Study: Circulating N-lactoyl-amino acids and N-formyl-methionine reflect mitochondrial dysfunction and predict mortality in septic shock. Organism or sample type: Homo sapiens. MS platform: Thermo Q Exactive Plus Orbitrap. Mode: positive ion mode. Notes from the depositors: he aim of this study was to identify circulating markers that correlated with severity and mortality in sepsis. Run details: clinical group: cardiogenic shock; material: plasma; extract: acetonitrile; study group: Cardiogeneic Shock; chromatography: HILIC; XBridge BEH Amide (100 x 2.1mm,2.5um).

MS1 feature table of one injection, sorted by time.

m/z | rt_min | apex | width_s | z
186.185 | 1.49 | 1.4e4 | 118 | -
127.061 | 1.49 | 8.9e3 | 15 | -
230.916 | 1.51 | 1.3e4 | 36 | -
338.163 | 1.51 | 1.1e4 | 120 | -
101.079 | 1.51 | 9.9e3 | 97 | -
108.081 | 1.56 | 1.6e4 | 25 | -
119.060 | 1.56 | 1.0e4 | 128 | -
127.075 | 1.58 | 1.8e4 | 18 | -
138.017 | 1.58 | 1.1e4 | 45 | -
144.085 | 1.58 | 1.0e4 | 106 | -
135.055 | 1.58 | 9.7e3 | 124 | -
402.098 | 1.58 | 8.6e3 | 56 | -
389.973 | 1.60 | 2.1e4 | 44 | -
137.025 | 1.60 | 1.8e4 | 55 | -
376.993 | 1.60 | 1.4e4 | 58 | -
235.169 | 1.60 | 1.0e4 | 9 | -
203.934 | 1.60 | 9.5e3 | 19 | -
291.087 | 1.60 | 6.2e3 | 8 | -
142.939 | 1.64 | 8.3e3 | 16 | -
277.071 | 1.64 | 8.2e3 | 7 | -
186.149 | 1.64 | 8.2e3 | 12 | -
162.058 | 1.64 | 7.3e3 | 15 | -
172.170 | 1.64 | 6.9e3 | 11 | -
111.044 | 1.67 | 7.9e3 | 53 | -
117.074 | 1.67 | 7.5e3 | 25 | -
134.063 | 1.67 | 7.3e3 | 66 | -
312.155 | 1.69 | 1.6e4 | 134 | -
87.044 | 1.71 | 7.7e3 | 15 | -
182.009 | 1.73 | 1.9e4 | 263 | -
279.093 | 1.73 | 1.5e4 | 58 | -
338.145 | 1.73 | 9.1e3 | 77 | -
182.092 | 1.73 | 8.7e3 | 67 | -
351.158 | 1.73 | 7.8e3 | 13 | -
186.112 | 1.73 | 5.8e3 | 9 | -
127.075 | 1.75 | 1.7e4 | 16 | -
628.194 | 1.75 | 1.0e4 | 94 | -
272.970 | 1.75 | 7.7e3 | 25 | -
251.000 | 1.75 | 6.7e3 | 46 | -
554.175 | 1.78 | 1.2e4 | 100 | -
293.105 | 1.78 | 7.8e3 | 11 | -
101.061 | 1.78 | 7.7e3 | 17 | -
221.892 | 1.78 | 7.6e3 | 19 | -
334.137 | 1.80 | 1.1e4 | 108 | -
235.169 | 1.80 | 1.0e4 | 41 | -
138.077 | 1.80 | 1.0e4 | 112 | -
112.059 | 1.80 | 8.1e3 | 20 | -
702.212 | 1.80 | 7.5e3 | 8 | -
473.264 | 1.82 | 1.8e4 | 115 | -
432.238 | 1.82 | 1.4e4 | 29 | -
91.029 | 1.82 | 1.1e4 | 147 | -
435.179 | 1.82 | 1.0e4 | 107 | -
156.138 | 1.82 | 7.7e3 | 19 | -
149.060 | 1.82 | 6.5e3 | 25 | -
223.096 | 1.82 | 6.4e3 | 11 | -
415.211 | 1.84 | 1.9e4 | 38 | -
381.168 | 1.84 | 7.5e3 | 30 | -
241.118 | 1.87 | 9.4e3 | 87 | -
346.131 | 1.89 | 1.6e4 | 114 | -
164.082 | 1.89 | 1.6e4 | 70 | -
163.075 | 1.89 | 9.7e3 | 69 | -
142.097 | 1.89 | 9.3e3 | 34 | -
287.092 | 1.89 | 9.0e3 | 58 | -
405.947 | 1.89 | 7.7e3 | 12 | -
114.893 | 1.91 | 1.6e4 | 58 | -
227.175 | 1.91 | 1.1e4 | 132 | -
290.105 | 1.93 | 1.7e4 | 128 | -
297.082 | 1.93 | 9.5e3 | 104 | -
130.059 | 1.93 | 7.7e3 | 38 | -
130.123 | 1.93 | 7.1e3 | 9 | -
138.103 | 1.93 | 6.1e3 | 19 | -
84.056 | 1.95 | 7.9e3 | 33 | -
180.102 | 1.95 | 5.6e3 | 7 | -
158.096 | 1.98 | 1.9e4 | 644 | -
222.112 | 2.00 | 8.1e3 | 36 | -
351.854 | 2.00 | 7.4e3 | 21 | -
462.146 | 2.00 | 7.0e3 | 12 | -
93.070 | 2.00 | 5.8e3 | 19 | -
184.080 | 2.02 | 6.5e3 | 11 | -
185.154 | 2.02 | 5.7e3 | 12 | -
169.086 | 2.04 | 9.1e3 | 38 | -
136.112 | 2.04 | 6.3e3 | 9 | -
175.090 | 2.06 | 1.2e4 | 90 | -
210.074 | 2.06 | 1.1e4 | 145 | -
248.095 | 2.06 | 1.1e4 | 136 | -
141.913 | 2.06 | 7.2e3 | 13 | -
263.094 | 2.06 | 6.7e3 | 38 | -
117.074 | 2.06 | 6.4e3 | 9 | -
89.060 | 2.06 | 5.9e3 | 9 | -
241.855 | 2.09 | 1.2e4 | 110 | -
259.061 | 2.09 | 8.5e3 | 93 | -
304.300 | 2.09 | 8.2e3 | 8 | -
156.138 | 2.09 | 8.1e3 | 19 | -
239.149 | 2.09 | 7.6e3 | 17 | -
291.087 | 2.09 | 7.2e3 | 41 | -
184.097 | 2.09 | 7.1e3 | 28 | -
209.154 | 2.09 | 6.5e3 | 16 | -
223.096 | 2.09 | 6.0e3 | 13 | -
208.918 | 2.11 | 1.5e4 | 107 | -
360.985 | 2.11 | 1.2e4 | 56 | -
87.044 | 2.11 | 7.0e3 | 25 | -
